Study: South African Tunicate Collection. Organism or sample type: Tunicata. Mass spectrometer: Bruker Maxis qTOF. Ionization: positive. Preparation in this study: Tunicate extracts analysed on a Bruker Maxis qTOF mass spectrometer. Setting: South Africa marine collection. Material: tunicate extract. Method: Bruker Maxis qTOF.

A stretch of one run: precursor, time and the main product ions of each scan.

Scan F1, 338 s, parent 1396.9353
1396.9194=6
933.6216=12
932.6248=33
931.6310=42
488.2960=7
467.3211=23
466.3180=100
450.3162=8
449.3057=14
448.3008=26
432.2957=4
431.2969=16
430.2953=33
413.2908=11
412.2853=20
220.1582=8
172.1217=5

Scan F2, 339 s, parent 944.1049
944.0956=6
937.5658=3
932.6213=13
931.6237=35
901.5412=3
489.2938=4
488.2992=10
484.3526=6
484.2745=3
483.3436=13
474.1934=4
468.3324=6
467.3188=11
466.3175=100
449.3062=14
448.3032=59
444.3066=5
431.3009=17
430.2942=66
413.2872=15
412.2840=63
337.2544=13

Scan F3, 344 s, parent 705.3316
654.2859=6
653.2910=23
597.2236=20
541.1680=21
505.1413=8
485.2095=8
484.2104=15
483.2036=100
413.1549=7
395.1598=6
393.1166=18
376.1031=7
375.1015=12
357.0911=12
298.1064=7
297.1016=24
280.0928=7
279.0907=48
262.0827=6
261.0816=24
163.1113=18
149.0591=6

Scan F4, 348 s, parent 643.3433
423.1682=3
391.2405=3
371.1746=3
368.1559=3
362.8481=4
337.2531=3
337.1681=2
337.1044=14
335.1816=14
334.1702=19
333.1681=100
331.1505=6
330.1760=4
327.2086=4
311.1893=3
292.1837=3
278.0644=3
257.1314=2
255.1248=4
237.1248=4
195.0920=4

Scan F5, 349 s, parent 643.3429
624.3805=5
595.2566=5
498.7909=5
436.7483=5
420.1918=5
420.0573=5
413.0717=5
365.8315=5
354.1944=5
350.1748=5
338.1021=4
337.1014=16
336.1773=6
335.1812=8
335.1505=7
334.1723=38
333.1667=100
331.1912=8
322.1336=4
318.1763=5
279.0865=5
146.0795=5

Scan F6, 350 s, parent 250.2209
250.2222=100
248.2060=74
248.1433=20
233.1941=19
232.1743=30
222.0951=25
207.0963=27
177.1244=25
165.1299=19
163.1132=31
161.1289=24
152.1407=26
149.0952=41
148.1229=22
137.0978=39
136.0897=58
128.0642=22
123.0804=22
119.0870=45

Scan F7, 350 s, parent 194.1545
194.1541=100
177.1331=7
162.0835=9
153.0473=9
146.0092=7
137.0596=13
123.0796=8
123.0045=9
121.0996=8
120.0845=8
117.0664=8
109.0502=17
106.0682=6
93.0696=9
92.0498=11

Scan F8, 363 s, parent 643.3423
641.3928=2
349.1640=3
337.1047=17
336.1853=13
335.1823=41
334.1713=19
333.1682=100
332.1673=2
330.2184=3
312.1883=2
311.1902=5
309.1878=2
308.2653=2
301.6942=2
295.1920=4
289.1194=2
267.1934=5
238.1146=3
237.1142=2
209.1161=2
197.0721=2
175.8309=2

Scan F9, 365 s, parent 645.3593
643.3585=4
643.2674=3
427.2598=2
424.6808=2
344.2499=2
339.1106=3
338.2023=2
338.1089=5
337.2325=2
337.1879=3
337.1053=36
336.1847=17
335.1818=74
334.1704=22
333.1682=100
331.1448=3
328.2198=3
311.1843=2
295.1889=3
281.0992=3
227.2346=2
220.1041=2

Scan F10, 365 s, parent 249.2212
249.2223=100
247.2084=9
247.1683=6
247.0846=4
232.2051=5
231.1737=4
216.1518=4
208.0078=5
195.1628=5
193.1951=5
193.0863=7
189.0917=5
176.1450=7
172.0859=4
163.1105=7
161.0937=4
161.0114=5
157.1042=5
149.0971=4
145.1081=4
136.0864=9
122.0706=4

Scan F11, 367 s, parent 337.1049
337.1046=100
335.2986=13
335.1821=21
335.1324=4
320.2640=2
294.1738=2
293.1739=2
278.2170=3
277.7561=3
183.0260=3
169.0670=3
162.0937=4
157.0879=2
137.0780=3

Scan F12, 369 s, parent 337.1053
337.1050=100
335.2911=20
335.2162=8
335.1808=18
322.2013=4
319.1918=5
317.2945=3
315.1188=4
293.1715=7
269.1268=4
256.2549=3
252.1537=3
238.2195=6
234.0936=3
193.0335=4
192.9064=4
177.0524=3
175.1467=4
175.1169=4
149.0953=3
149.0209=4
136.0872=3

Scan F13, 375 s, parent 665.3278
665.3290=31
663.2523=18
662.3221=8
659.0925=8
645.3182=20
371.1671=8
359.2270=9
357.1604=9
356.1518=19
355.1502=100
353.1614=8
351.2238=12
351.1499=12
350.1413=9
349.1188=8
334.6787=8
334.1669=14
333.1652=38
317.0959=11
299.0859=21
297.0877=10
279.0667=8

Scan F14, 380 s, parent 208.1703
208.1708=100
206.1933=9
198.1262=8
182.1554=7
179.1054=7
167.0982=7
165.1297=11
155.1024=10
153.0158=7
149.0609=7
137.1372=8
137.1014=7
137.0614=12
121.0880=6
121.0648=7
120.0791=11
109.1018=7
109.0551=7
106.0662=11
102.0265=7
102.0064=7
93.0573=10

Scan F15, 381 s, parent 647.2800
339.1092=3
338.1095=17
337.1057=100
336.1899=3
335.1795=4
334.1699=4
333.1674=21
331.1617=2

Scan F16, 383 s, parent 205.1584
205.1622=63
203.1484=44
197.0110=66
163.1126=33
163.0251=33
145.0093=100
133.1022=27
123.1173=61
121.0068=30
120.0854=34
106.0664=28

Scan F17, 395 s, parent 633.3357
633.3275=5
631.3203=4
630.4218=5
630.3665=4
630.3170=5
614.3268=5
613.3250=5
543.7568=5
516.3552=4
490.7497=4
467.1998=4
423.1699=4
339.1550=22
339.1088=6
338.1071=27
337.1046=100
333.1655=5
321.1638=4
317.2117=6
317.1740=4
282.1087=4
238.2076=4

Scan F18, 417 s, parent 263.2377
263.2408=100
261.2264=8
261.1081=9
247.2031=4
246.2254=6
245.1958=5
233.2183=7
220.1820=10
209.1226=5
191.1671=5
177.1252=5
173.1291=5
163.1101=7
153.0576=5
149.0974=5
149.0225=5
136.0892=4
135.1185=14
123.0806=16
122.0909=5
121.0887=14
50.9557=7

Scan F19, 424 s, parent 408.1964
408.1953=100
406.2673=10
391.1837=18
390.1828=19
385.1808=10
338.6933=9
323.1556=12
317.1419=9
311.1153=13
277.0607=13
275.0839=8
261.1796=8
237.0328=12
229.1724=8
227.1436=8
219.1720=33
203.1453=20
201.1315=11
189.0945=9
181.1597=10
147.0816=23
145.1019=8

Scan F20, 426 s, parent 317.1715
315.2509=10
315.1895=18
315.1554=8
301.1593=7
299.1606=5
297.1966=11
275.1551=7
272.1568=7
259.1707=6
257.1558=12
237.1352=7
230.1429=11
187.1157=11
174.0660=6
150.0625=31
149.0607=100
147.1851=7
145.1025=4
123.0415=8
105.0318=22

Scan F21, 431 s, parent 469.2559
469.2553=100
467.2272=6
453.2603=3
443.2443=4
440.3474=4
437.3353=4
403.1888=4
325.2785=8
314.1632=4
279.2265=4
279.1652=3
261.1737=4
257.1514=4
241.1262=4
235.1695=10
231.1274=4
222.1315=3
209.1815=6
190.1323=4
184.0697=5
157.0842=4
126.0675=4

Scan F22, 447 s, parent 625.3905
625.3916=100
617.8904=7
617.4357=8
607.4054=7
586.3723=8
480.2324=7
394.7275=8
388.6896=7
365.1331=17
338.1128=11
337.1034=18
335.0865=7
333.1667=17
284.1732=7
269.2117=7
235.1718=10
207.1109=7
200.8338=7
184.0741=18
175.1459=7
153.0573=7
107.0528=6

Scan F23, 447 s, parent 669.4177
669.4166=100
666.4431=17
660.3954=7
655.2884=6
642.3514=7
478.2296=7
432.1516=8
421.2346=8
414.1666=8
413.2595=11
383.3014=7
377.1189=9
366.1333=15
359.1617=6
338.1048=11
333.1727=10
317.1294=7
295.2008=7
289.0957=8
185.0684=7
154.1665=7
116.0561=8

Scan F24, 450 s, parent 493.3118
493.3137=100
490.2767=6
478.3290=9
473.2519=6
368.1791=5
363.2842=5
347.7309=5
283.1082=5
281.2435=14
281.2107=6
261.1752=6
258.1512=7
257.1892=5
257.1461=16
250.1778=5
249.1802=6
236.1746=6
235.1680=48
231.1304=5
184.0748=26
163.1556=5
142.0614=6

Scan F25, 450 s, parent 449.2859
449.2872=100
447.3445=5
447.2573=8
446.3170=6
430.3290=6
429.2092=11
407.2404=7
355.7388=7
337.1737=5
319.7574=8
303.2118=8
269.2086=5
259.1753=5
257.1494=8
217.1578=13
211.1702=7
195.1735=5
171.1035=4
168.9275=7
154.0925=7
121.1064=7

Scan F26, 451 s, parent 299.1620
299.1613=100
297.2866=9
297.2048=6
288.1700=5
285.1765=5
282.2779=10
281.2405=7
279.2324=6
258.1534=7
257.2492=9
257.1502=8
257.1141=5
251.0991=4
243.0849=5
240.2795=4
195.1173=5
169.1420=5
161.1330=5
161.0699=5
157.1016=5
141.0919=5
97.0654=5

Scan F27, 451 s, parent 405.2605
405.2613=100
403.2823=10
403.2488=11
393.4168=9
389.2919=7
359.2266=7
306.0694=8
303.2092=10
299.1709=10
244.1962=8
234.1880=6
225.1278=8
221.2277=11
217.1623=11
217.0912=9
211.1695=18
205.0752=10
195.1752=14
193.1082=9
184.0739=10
159.1211=8
130.1642=9

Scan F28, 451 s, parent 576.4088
576.4110=44
574.4083=8
574.3036=10
560.3845=13
559.3835=31
537.7995=7
365.1357=12
337.1070=21
320.1877=8
317.1681=9
305.2218=7
305.1794=8
301.1368=7
300.1682=19
299.1621=100
295.2184=8
279.0887=10
277.2162=13
261.1254=7
235.1447=8
154.0850=7
119.0837=9

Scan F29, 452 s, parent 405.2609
405.2618=100
403.2806=7
403.2192=6
402.3363=6
389.2622=6
387.2338=6
385.2312=11
351.1807=8
348.1869=7
333.1307=6
299.1690=5
277.0730=7
239.8308=7
233.1089=7
221.1071=5
211.1699=10
209.2029=6
163.0222=6
157.1030=5
147.0813=7
101.0205=8

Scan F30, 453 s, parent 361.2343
361.2350=100
359.2421=9
359.2131=14
345.2521=7
341.2115=7
331.2060=13
329.7057=12
300.1587=9
299.1641=11
279.1367=11
245.1486=9
236.1033=11
232.1879=10
206.1246=12
164.0805=11
163.0755=66
149.0244=10
105.0348=15

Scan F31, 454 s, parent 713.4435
713.4443=100
695.4877=10
667.3694=8
609.3233=8
583.2412=10
549.2982=8
500.3605=8
487.3030=7
423.2574=6
421.2299=12
419.1749=13
413.1796=6
409.7441=9
401.2376=7
399.1693=8
387.2754=8
366.1398=6
365.1339=23
361.2326=7
337.1044=5
333.1725=9
325.2130=10

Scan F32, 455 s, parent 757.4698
757.4695=100
754.5146=3
753.5209=6
731.2849=6
526.2482=4
463.2585=8
455.3041=6
431.2343=5
421.2244=5
417.2466=4
365.1338=5
361.2331=7
333.1635=4
324.0855=5
287.1513=5
281.1448=3
279.2430=5
235.1700=4
191.1400=5
184.0749=7

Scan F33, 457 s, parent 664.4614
664.4611=100
662.4167=10
648.4461=16
647.4290=18
421.2244=10
375.1954=8
366.1325=10
365.1385=15
347.1931=9
337.1041=16
333.1731=10
299.1951=12
277.2183=24
266.2432=8
251.0593=9
247.1710=8
233.1898=13
184.0763=9
177.1107=9
155.0691=9
133.0849=13
121.0603=9

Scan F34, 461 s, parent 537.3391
537.3378=100
535.3187=2
534.2323=1
458.3051=2
446.8060=1
368.1636=2
366.1325=3
365.1336=2
341.2441=2
317.1785=2
301.1377=2
287.1429=2
272.1534=1
261.1062=2
235.2027=2
221.1331=1
215.0900=2
212.1007=2
199.0949=2
186.0850=2
157.0667=1
155.0726=3

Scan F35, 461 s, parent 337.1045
337.1060=100
335.1784=7
335.1261=10
334.2590=6
323.1899=5
322.2979=6
319.2703=7
316.2902=5
305.6799=7
299.1620=5
295.1769=8
286.2018=7
279.1001=6
259.0851=5
252.2045=7
235.1691=8
227.1337=6
221.1135=7
161.0937=5
148.0912=6
137.0580=10
120.0842=7

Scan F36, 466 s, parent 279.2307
279.2318=7
277.2529=6
277.2104=5
205.0879=2
150.0257=12
149.0239=100
121.0282=5

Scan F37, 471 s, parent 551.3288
551.3352=100
549.4741=10
549.3524=11
548.3157=15
540.3489=16
535.1651=9
529.6263=8
506.8234=10
490.9699=10
397.2449=10
344.2314=9
301.1400=16
299.1781=9
283.2236=11
277.2197=8
277.0210=9
276.1643=8
273.1751=8
254.1159=9
223.0925=8
164.0825=9
155.0999=9

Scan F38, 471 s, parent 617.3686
617.3685=72
615.3934=15
614.8809=14
606.3740=13
602.8268=9
600.4080=11
513.2191=8
503.6941=9
341.2087=10
338.1052=36
337.1064=100
336.1255=21
335.1244=21
333.1724=22
319.2313=10
309.2196=10
303.1577=9
301.1435=17
258.1390=9
232.1384=15
224.1066=9
121.0670=9

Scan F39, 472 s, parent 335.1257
335.1260=100
333.3371=4
333.2429=3
333.1683=26
319.2815=3
317.2029=5
277.2562=3
277.1068=4
245.2247=3
243.1965=4
215.0780=5
163.0878=4
149.0592=3
105.0704=4

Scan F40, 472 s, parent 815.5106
815.5085=100
812.5620=6
811.5584=10
803.3903=6
759.4534=4
748.7866=7
700.2875=8
679.7933=6
665.9112=6
505.2283=5
503.2889=4
497.2267=4
495.2616=4
392.1931=5
282.2702=4
184.0751=12
161.0572=6
151.0757=6

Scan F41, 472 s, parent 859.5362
859.5365=100
857.5586=5
855.5831=5
844.8032=6
844.3680=6
839.5307=6
745.8182=8
722.9725=8
629.3928=7
626.7661=8
497.3358=6
415.2292=6
413.3003=6
327.1619=5
184.0724=20
173.1356=8

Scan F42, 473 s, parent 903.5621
903.5637=100
900.5860=10
899.7915=8
899.6105=8
839.4322=6
766.3923=5
641.4117=6
641.3059=6
607.3157=6
271.1673=7
263.1249=7
233.1760=5
189.0916=8
184.0726=13
135.8870=8

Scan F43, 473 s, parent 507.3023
507.3036=36
505.3050=13
496.3033=8
473.2842=8
467.2743=6
451.2267=8
391.2069=6
377.3132=6
367.6829=7
327.2816=7
302.1421=14
302.0916=6
301.1400=100
275.2044=6
267.2282=7
231.1012=6
202.0476=6
199.1299=6
184.0736=27
159.1222=6
125.0011=7
104.1078=21

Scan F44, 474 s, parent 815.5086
815.5119=100
813.9197=2
813.4943=4
811.5666=3
768.4585=2
559.2527=3
552.8701=3
523.1815=2
486.2746=3
442.2148=3
430.7390=4
419.1808=2
381.2986=2
371.1780=3
332.2095=3
268.1866=2
185.0990=3
184.0726=10

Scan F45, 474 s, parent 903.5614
903.5616=100
901.5792=6
901.5248=10
900.6297=5
899.6089=11
898.6246=6
813.5864=8
700.6247=10
644.4330=6
629.3987=6
626.2935=9
426.2723=8
407.2694=7
317.1633=8
185.0752=6
184.0731=13
155.0826=6

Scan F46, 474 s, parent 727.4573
727.4592=100
725.5022=5
725.4601=5
724.4995=5
724.4428=6
723.5028=5
722.7269=4
590.8550=4
590.3378=4
575.5010=3
571.9188=5
495.7803=4
464.3238=6
451.3331=4
387.1230=4
337.0988=4
333.1417=4
312.2554=3
301.1435=5
184.0730=12
162.0001=3
134.0916=3

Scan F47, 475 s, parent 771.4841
771.4864=100
768.5268=2
767.5345=5
750.4999=2
735.3790=2
669.3345=3
559.7002=3
516.4854=3
495.3110=4
472.2733=3
455.3112=3
431.2882=2
416.2295=2
388.8352=3
337.1122=5
300.1859=2
291.1184=3
270.1546=2
253.7833=3
184.0731=6
168.0731=3

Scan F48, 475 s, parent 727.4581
727.4588=100
724.4974=3
723.9150=3
723.5101=3
719.3046=3
699.4257=3
583.8282=3
561.3765=3
537.2654=3
464.7101=3
455.2411=3
447.2989=4
425.2714=3
423.7471=3
372.6846=3
337.1101=3
304.6971=3
289.8372=3
214.1158=3
213.1171=3
184.0759=13
93.0669=2

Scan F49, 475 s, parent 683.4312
683.4332=100
681.3660=3
680.4962=3
674.7274=3
667.4476=3
627.3066=2
618.3215=3
597.3232=2
524.3967=2
498.2427=3
406.1553=3
405.2964=3
402.2417=2
381.2994=3
366.1347=4
364.1986=3
337.1029=2
333.1687=2
283.1352=3
184.0766=12
148.0938=3
133.0689=3

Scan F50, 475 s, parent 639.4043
639.4075=100
637.3986=5
636.4412=5
540.8716=4
492.8183=4
485.2906=4
448.3255=4
365.1335=14
361.2328=4
359.2258=5
347.2751=4
333.1661=4
329.2152=4
301.1415=6
300.1732=4
288.1535=4
283.2209=6
227.2050=5
185.0744=7
184.0766=9
171.0981=4
147.0381=4

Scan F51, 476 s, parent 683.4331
683.4362=100
680.4847=1
598.3400=2
597.3142=2
549.8119=2
528.2225=2
518.8530=1
493.1808=1
407.3152=1
404.1993=1
403.3289=2
403.2514=1
398.2486=2
334.2647=2
331.1690=1
281.2543=2
228.1333=1
200.0993=1
186.0874=2
184.0744=4
149.9827=2
109.1030=2

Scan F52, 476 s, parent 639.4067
639.4072=100
637.4093=3
636.8248=2
619.5386=2
582.7811=2
525.9213=2
521.2931=2
517.9882=2
467.3075=2
388.3295=2
366.2129=2
365.1366=15
319.2245=3
301.1411=4
275.0024=2
273.1184=3
250.1906=3
233.1001=2
186.0878=3
184.0733=10
184.0366=2
162.1117=2

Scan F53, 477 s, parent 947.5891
947.5889=100
945.5096=5
943.6429=10
938.9998=6
922.4542=5
671.4712=4
632.4210=7
505.2220=5
489.3322=5
451.7090=6
311.0866=6
279.2275=4
249.1756=6
184.0735=14

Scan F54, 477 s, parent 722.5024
722.5071=100
720.4304=15
707.4918=23
705.4683=50
670.4773=15
641.3570=20
545.7437=17
540.7930=16
505.3187=15
476.2405=17
453.2913=16
443.6635=17
442.2599=16
413.2587=15
365.1640=15
341.1685=24
337.1044=18
301.1486=19
248.2147=19
247.2034=16
184.0727=54
180.0946=21

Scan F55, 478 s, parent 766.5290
766.5330=100
764.4510=12
752.3781=11
750.5102=12
749.5031=18
709.4249=10
638.3810=7
624.3046=14
510.2768=11
491.2771=8
490.2858=9
489.3347=7
353.2103=8
291.2303=15
265.2004=13
247.2050=13
184.0758=13
177.1071=15
165.0868=8
147.0782=13
133.0882=16
121.0604=16

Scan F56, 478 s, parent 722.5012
722.5063=100
706.4748=11
705.4673=27
686.6976=10
662.4597=9
611.2745=11
559.3096=11
521.2838=10
490.8069=11
462.2437=12
418.2290=9
391.3529=11
365.1369=8
333.1671=8
323.1908=9
291.2374=14
248.2105=12
247.2064=11
197.1207=11
191.1099=10
184.0724=20
147.0799=18

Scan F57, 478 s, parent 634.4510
634.4540=100
632.4564=12
619.4316=17
618.7070=16
618.4321=24
617.4249=25
590.2657=19
545.2836=22
474.2936=13
471.8194=12
370.2083=13
353.2264=12
339.1961=13
337.1093=33
332.2133=13
301.1529=14
291.2344=47
283.2341=12
265.1292=14
247.2056=24
184.0730=34
175.1461=13

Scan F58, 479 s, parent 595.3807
595.3816=100
593.3638=1
509.2710=1
469.2385=2
337.1832=1
337.1049=3
333.1610=2
327.1397=1
319.2264=2
301.1425=3
283.2280=2
259.1165=1
228.1396=1
200.0985=2
199.0904=1
186.0826=2
185.0775=2
184.0738=22
156.0744=2
142.0590=2
124.9998=2
123.1172=1

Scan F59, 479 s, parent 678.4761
678.4763=100
661.4467=12
650.0413=8
636.8544=9
576.8234=9
421.1967=9
412.2817=10
387.2874=8
381.2009=9
378.6977=8
366.1393=12
365.1347=18
363.2124=9
341.2109=8
337.1078=17
319.2278=9
291.2298=15
272.1189=8
247.2052=11
184.0727=10
163.1116=8
133.0858=17

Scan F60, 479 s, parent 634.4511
634.4515=100
619.3698=10
618.4310=14
618.0242=11
617.4391=27
491.2914=13
490.4014=11
410.2357=11
397.2487=11
368.1485=10
341.1682=10
337.1033=27
319.2241=15
314.2301=9
301.1409=19
276.1982=10
247.2051=22
184.0735=43
175.1144=9
165.0877=10
149.0956=14
77.8716=9

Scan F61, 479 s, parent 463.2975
463.3013=100
461.3201=6
461.2510=7
451.3072=6
420.2618=7
395.7083=6
378.2011=8
317.1559=6
292.0725=5
284.1130=5
255.1218=5
253.2162=6
227.2015=9
227.1146=5
209.1891=16
209.0330=6
207.1825=5
184.0750=6
166.0972=6
142.0669=6
124.1167=5
121.0801=6

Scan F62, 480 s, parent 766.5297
766.5278=100
764.8721=6
763.4370=5
749.5054=8
744.5027=6
732.6682=7
643.9305=7
626.3434=8
612.7798=8
457.2558=5
380.2008=7
338.1136=6
319.2264=7
291.2389=5
290.2231=7
247.2079=6
214.1210=5
189.0901=5
184.0718=15
177.1097=11
172.1714=7
133.0859=6

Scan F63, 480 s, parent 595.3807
595.3817=100
592.4329=1
575.4142=1
524.2900=2
509.2717=3
470.2419=1
430.2437=1
337.1100=1
331.1790=1
320.2258=1
319.2267=6
302.1421=1
301.1430=2
283.2202=1
230.1155=1
215.0888=1
200.1040=1
199.0895=1
185.0765=2
184.0736=26
171.0688=1
124.9993=2
